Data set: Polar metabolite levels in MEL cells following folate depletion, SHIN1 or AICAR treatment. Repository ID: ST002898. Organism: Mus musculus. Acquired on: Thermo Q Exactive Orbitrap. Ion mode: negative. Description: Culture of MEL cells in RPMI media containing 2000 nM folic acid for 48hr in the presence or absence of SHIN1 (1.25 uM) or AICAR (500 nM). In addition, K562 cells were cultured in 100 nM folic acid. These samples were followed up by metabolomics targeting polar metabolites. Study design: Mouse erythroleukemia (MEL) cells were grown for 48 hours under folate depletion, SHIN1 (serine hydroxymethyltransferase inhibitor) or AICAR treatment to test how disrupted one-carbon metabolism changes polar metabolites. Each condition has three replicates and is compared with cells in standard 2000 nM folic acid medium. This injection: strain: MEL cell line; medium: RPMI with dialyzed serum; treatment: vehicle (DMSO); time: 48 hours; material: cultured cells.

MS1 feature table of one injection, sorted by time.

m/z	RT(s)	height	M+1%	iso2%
201.021	564	4.7e5	-	-
384.018	564	4.4e5	-	-
332.062	564	4.1e5	18	-
849.117	564	2.6e5	-	-
341.108	564	2.4e5	-	-
215.004	564	1.9e5	-	-
253.002	564	1.8e5	-	-
170.045	564	1.6e5	-	-
140.035	564	1.4e5	-	-
83.014	564	1.3e5	-	-
200.025	564	1.3e5	-	-
391.032	564	1.2e5	-	-
418.074	564	1.0e5	-	-
278.998	566	7.6e5	-	-
185.992	566	5.7e5	-	-
358.046	566	5.6e5	-	-
134.045	566	5.3e5	-	-
127.003	566	4.5e5	-	-
114.016	566	4.0e5	-	-
383.010	566	2.9e5	-	-
278.002	566	2.4e5	-	-
318.063	566	2.2e5	-	-
114.014	566	1.9e5	-	-
174.962	566	1.8e5	-	-
174.998	566	9.9e4	-	-
175.048	566	8.9e4	-	-
98.024	569	6.9e5	-	-
114.023	569	6.8e5	-	-
292.067	569	5.3e5	-	-
370.022	569	5.0e5	-	-
115.016	569	4.3e5	-	-
185.936	569	2.9e5	-	-
283.057	569	2.9e5	-	-
161.045	569	2.7e5	-	-
466.009	569	1.8e5	-	-
113.987	569	1.6e5	-	-
115.999	569	1.5e5	-	-
344.062	569	1.3e5	-	-
356.975	569	1.2e5	-	-
114.006	569	1.0e5	-	-
113.012	571	8.3e5	-	-
187.001	571	8.1e5	-	-
85.017	571	7.9e5	-	-
245.971	571	5.9e5	-	-
188.056	571	3.7e5	-	-
95.980	571	3.6e5	-	-
603.992	571	3.2e5	-	-
581.997	571	3.1e5	-	-
410.972	571	2.6e5	-	-
201.999	573	5.4e5	-	-
139.999	573	4.1e5	-	-
261.072	573	3.0e5	-	-
225.984	573	2.8e5	-	-
330.027	573	1.9e5	-	-
172.025	573	1.7e5	-	-
378.067	573	1.6e5	-	-
241.961	573	1.4e5	-	-
114.051	573	1.3e5	-	-
154.012	573	1.3e5	-	-
263.981	573	1.2e5	-	-
142.051	573	1.2e5	-	-
144.030	575	2.8e5	-	-
337.088	575	2.0e5	-	-
812.988	575	1.2e5	-	-
336.057	575	6.4e4	-	-
243.014	578	3.6e5	-	-
177.004	578	2.7e5	-	-
130.087	578	7.3e4	-	-
74.025	580	9.3e5	-	-
134.047	580	9.1e5	-	-
378.031	580	6.0e5	-	-
366.031	580	4.1e5	-	-
111.020	580	2.9e5	-	-
348.021	580	1.7e5	-	-
332.026	580	1.1e5	-	-
287.040	580	8.8e4	-	-
96.985	580	8.0e4	-	-
98.967	580	7.1e4	-	-
118.014	580	6.1e4	-	-
104.035	582	6.1e5	-	-
108.042	582	5.9e5	-	-
355.040	582	3.1e5	-	-
244.046	582	1.8e5	-	-
367.052	582	1.7e5	-	-
219.050	582	1.6e5	-	-
239.003	582	1.5e5	-	-
308.072	582	1.2e5	-	-
77.028	582	1.1e5	-	-
397.130	582	1.0e5	-	-
387.031	582	9.8e4	-	-
127.998	582	8.4e4	-	-
94.993	582	7.0e4	-	-
137.034	582	6.8e4	-	-
316.067	585	8.4e5	9	-
348.057	585	3.8e5	-	-
288.035	585	1.6e5	-	-
383.083	585	1.4e5	-	-
316.981	585	1.4e5	-	-
279.035	585	1.3e5	-	-
405.067	585	1.2e5	-	-
